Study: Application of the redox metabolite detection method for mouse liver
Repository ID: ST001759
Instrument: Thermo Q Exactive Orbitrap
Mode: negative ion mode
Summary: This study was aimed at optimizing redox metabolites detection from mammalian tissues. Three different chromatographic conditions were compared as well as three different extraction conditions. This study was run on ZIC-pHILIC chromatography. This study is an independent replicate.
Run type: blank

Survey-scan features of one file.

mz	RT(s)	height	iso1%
368.362	284	1.3e4	-
164.035	284	1.2e4	-
201.077	285	2.2e4	-
125.024	285	2.1e4	-
295.138	285	1.7e4	-
699.482	285	1.5e4	-
84.991	285	1.4e4	-
248.973	285	1.3e4	-
108.046	285	1.3e4	-
132.929	285	1.2e4	-
139.077	287	2.0e4	-
85.004	287	1.8e4	-
119.050	287	1.7e4	-
89.043	287	1.6e4	-
120.046	287	1.4e4	-
234.932	287	1.3e4	-
240.205	287	1.3e4	-
292.192	288	2.2e4	-
221.118	288	2.0e4	-
179.071	288	1.7e4	-
223.077	288	1.7e4	-
173.118	288	1.7e4	-
213.150	288	1.6e4	-
181.087	288	1.5e4	-
94.030	288	1.4e4	-
234.150	288	1.2e4	-
213.113	288	1.2e4	-
100.040	290	2.0e4	-
227.129	290	1.5e4	-
163.040	290	1.5e4	-
166.066	290	1.3e4	-
359.892	290	1.2e4	-
355.188	290	1.2e4	-
123.009	290	1.2e4	-
464.991	290	1.1e4	-
115.004	291	2.3e4	-
312.012	291	2.2e4	-
341.115	291	2.1e4	-
233.191	291	1.7e4	-
108.022	291	1.4e4	-
380.906	291	1.3e4	-
188.093	291	1.3e4	-
431.031	291	1.3e4	-
212.075	293	2.2e4	-
376.862	293	1.7e4	-
206.163	293	1.5e4	-
134.865	294	1.9e4	-
89.043	294	1.2e4	-
163.004	294	1.1e4	-
313.931	294	1.1e4	-
341.206	294	1.1e4	-
187.061	296	2.2e4	-
234.932	296	1.9e4	-
246.930	296	1.6e4	-
126.020	296	1.4e4	-
169.135	296	1.3e4	-
113.036	296	1.1e4	-
125.900	298	2.2e4	-
123.045	298	1.8e4	-
120.046	298	1.6e4	-
84.991	298	1.3e4	-
425.258	298	1.2e4	-
130.993	298	1.2e4	-
163.040	298	1.2e4	-
522.322	299	2.2e4	-
280.207	299	1.8e4	-
313.909	299	1.5e4	-
464.991	299	1.4e4	-
376.862	299	1.4e4	-
295.228	299	1.3e4	-
314.887	299	1.2e4	-
132.929	299	1.1e4	-
186.115	301	1.9e4	-
395.152	301	1.4e4	-
250.948	301	1.2e4	-
241.181	301	1.2e4	-
323.169	301	1.2e4	-
126.092	301	1.2e4	-
86.025	302	1.7e4	-
277.217	302	1.6e4	-
253.145	302	1.5e4	-
416.842	302	1.5e4	-
526.819	302	1.3e4	-
167.108	302	1.3e4	-
297.280	304	1.8e4	-
174.955	304	1.6e4	-
180.958	304	1.6e4	-
168.050	304	1.4e4	-
125.024	304	1.3e4	-
96.009	305	2.3e4	-
358.881	305	2.2e4	-
130.087	305	2.0e4	-
275.935	305	1.7e4	-
145.087	305	1.6e4	-
275.169	305	1.5e4	-
699.482	305	1.5e4	-
438.866	305	1.3e4	-
236.079	307	2.1e4	-
353.216	307	1.6e4	-
130.051	307	1.3e4	-
